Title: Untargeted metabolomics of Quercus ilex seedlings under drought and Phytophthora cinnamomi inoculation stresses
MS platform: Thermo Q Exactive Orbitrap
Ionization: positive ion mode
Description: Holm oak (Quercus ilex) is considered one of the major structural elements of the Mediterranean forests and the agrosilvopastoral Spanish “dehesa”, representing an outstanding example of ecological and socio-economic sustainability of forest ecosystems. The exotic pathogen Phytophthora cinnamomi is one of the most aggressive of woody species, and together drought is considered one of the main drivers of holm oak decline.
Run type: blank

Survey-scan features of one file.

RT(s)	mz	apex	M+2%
588	304.2478	2.0e6	-
588	225.1817	6.0e5	-
588	271.2261	3.0e5	-
588	308.2790	4.6e5	-
588	251.1977	3.2e5	-
588	349.2342	2.9e5	-
588	209.1895	2.3e5	-
588	267.0324	2.2e5	-
588	249.1820	1.0e6	-
588	291.2525	3.1e5	-
588	143.0686	2.7e5	-
588	274.2088	2.7e5	-
588	127.0736	2.6e5	-
589	149.0061	1.0e6	-
589	116.9815	7.6e5	-
589	393.2603	5.5e5	-
589	318.2997	4.8e5	-
589	180.0279	3.2e5	-
589	262.9921	2.2e5	-
589	293.1741	1.1e6	-
589	367.2449	7.1e5	-
589	195.0654	2.8e5	-
589	357.2605	1.6e6	-
589	223.0935	2.5e5	-
590	352.3051	5.1e5	-
590	369.2423	2.1e5	-
590	326.3776	1.6e6	-
590	396.3313	4.1e5	-
590	353.2658	3.0e5	-
591	401.2867	1.1e6	-
591	279.2296	4.3e5	-
591	172.0576	2.2e5	-
591	147.0843	2.2e5	-
591	363.2500	2.1e5	-
591	297.2032	1.7e6	-
591	247.2263	5.7e5	-
591	266.2476	3.3e5	-
591	300.2893	2.8e5	-
592	287.2213	9.4e5	-
592	395.2762	6.0e5	-
592	445.3128	5.9e5	-
592	317.2080	5.4e5	-
592	440.3573	3.7e5	-
592	107.0012	2.1e5	-
592	355.1520	3.5e5	-
592	484.3835	3.6e5	-
592	489.3388	3.4e5	-
592	285.2419	2.8e5	-
593	403.2320	9.0e5	-
593	365.3521	4.9e5	-
593	441.1880	2.6e5	-
593	349.1808	4.6e5	-
593	305.2082	4.0e5	-
593	533.3651	2.9e5	-
593	94.0649	2.2e5	-
593	301.1623	3.5e5	-
593	143.1063	2.3e5	-
594	263.1976	6.3e5	-
594	591.2707	2.1e5	-
594	609.3387	6.2e5	-
594	357.2605	5.6e5	-
594	361.2341	4.0e5	-
594	285.1670	2.3e5	-
595	351.2497	4.1e5	-
595	291.1925	3.8e5	-
595	257.1354	2.3e5	-
595	143.9503	2.2e5	-
595	353.2656	1.6e6	-
595	140.0679	1.6e6	-
595	397.2918	6.0e5	-
595	405.2605	4.4e5	-
595	133.0291	2.2e5	-
595	313.2731	2.2e5	-
595	371.3260	1.1e6	-
595	393.3072	9.9e5	-
595	339.2499	3.4e5	-
595	209.0779	2.4e5	-
595	153.0531	2.2e5	-
595	371.1620	9.7e5	-
595	392.3128	9.3e5	-
595	449.2866	4.9e5	-
595	272.9441	2.6e5	-
595	127.0749	2.2e5	-
596	195.0653	2.2e5	-
596	493.3125	3.7e5	-
596	357.1463	4.9e5	-
596	367.2450	3.4e5	-
596	201.0729	2.5e5	-
596	230.9658	2.3e5	-
596	133.0394	2.2e5	-
597	394.3285	2.2e6	-
597	372.3465	4.7e5	-
597	532.3838	2.9e5	-
597	377.3020	4.5e5	-
597	537.3386	4.0e5	-
597	280.2242	3.9e5	-
597	576.4100	2.8e5	-
597	581.3644	2.5e5	-
597	237.0739	2.4e5	-
597	262.9921	2.2e5	-
597	223.1298	2.1e5	-
597	341.2293	3.4e5	-
598	261.1829	2.4e5	-
598	210.0065	2.3e5	-
598	297.2033	3.0e5	-
598	307.1890	2.7e5	-
598	104.1068	2.4e5	-
598	341.2079	2.7e5	-
598	169.0464	2.3e5	-
599	271.2262	2.8e5	-
599	270.3151	5.1e5	-
599	274.1588	3.2e5	-
599	109.0758	2.6e5	-
599	166.0641	2.2e5	-
599	586.3154	8.6e5	-
599	357.2993	5.7e5	-
599	569.2889	5.7e5	-
599	607.2446	4.8e5	-
599	399.1778	3.4e5	-
599	653.2414	3.0e5	-
599	325.2345	2.3e5	-
599	403.1906	2.1e5	-
600	320.2555	1.4e6	-
600	293.2445	3.5e5	-
600	298.2738	2.5e5	-
600	301.2154	2.4e5	-
600	187.1326	2.6e5	-
600	183.0269	2.3e5	-
600	389.2501	2.2e5	-
600	249.1820	2.1e6	-
600	227.2001	7.0e5	-
601	725.3649	1.1e6	-
601	100.1118	2.4e5	-
601	319.2239	1.3e6	-
601	329.1715	5.8e5	-
601	286.3100	3.6e5	-
602	256.2994	3.2e5	-
602	189.0430	2.4e5	-
602	486.8665	2.3e5	-
602	269.0969	2.2e5	-
602	311.2187	1.0e6	-
602	357.1464	2.5e5	-
602	228.2318	6.6e5	-
602	267.1926	6.2e5	-
602	227.1248	2.7e5	-
602	86.0598	2.5e5	-
602	498.9001	2.4e5	-
602	164.9900	2.4e5	-
602	242.2837	2.2e6	-
602	355.3676	1.6e6	-
602	283.2240	5.9e5	-
602	250.2136	3.9e5	-
603	323.2188	6.4e5	-
603	164.0011	2.3e5	-
603	223.0934	2.3e5	-
603	76.0472	2.3e5	-
603	371.2762	3.7e5	-
603	415.3022	3.4e5	-
603	327.2503	2.7e5	-
603	113.0594	2.4e5	-
604	443.2044	2.8e5	-
604	369.1279	2.8e5	-
604	185.1062	2.3e5	-
604	325.2345	2.3e5	-
604	307.2239	1.3e6	-
604	353.2656	1.0e6	-
604	285.2419	4.0e5	-
604	127.0750	2.8e5	-
605	458.3467	4.1e5	-
605	210.0065	2.6e5	-
605	400.3414	7.2e5	-
605	320.2272	2.5e5	-
605	380.3365	2.4e5	-
605	133.0395	2.3e5	-
605	403.1906	2.1e5	-
605	116.9900	7.5e5	-
605	139.9629	3.1e5	-
605	170.9573	2.2e5	-
606	394.3285	1.4e6	-
606	372.3466	6.0e5	-
606	355.2448	3.4e5	-
606	424.3624	2.9e5	-
606	265.2134	2.8e5	-
606	468.3887	4.3e5	-
606	311.2941	4.1e5	-
606	147.0843	2.6e5	-
606	127.0734	2.4e5	-
606	187.1326	2.3e5	-
606	128.9868	2.2e5	-
606	203.1832	2.2e5	-
606	333.2759	1.3e6	-
606	209.0779	2.7e5	-
606	164.1278	2.3e5	-
607	313.2732	8.3e5	-
607	367.2451	4.6e5	-
607	651.3279	4.4e5	-
607	281.1722	2.4e5	-
607	71.9879	2.4e5	-
607	307.2602	1.7e6	-
607	299.2575	5.6e5	-
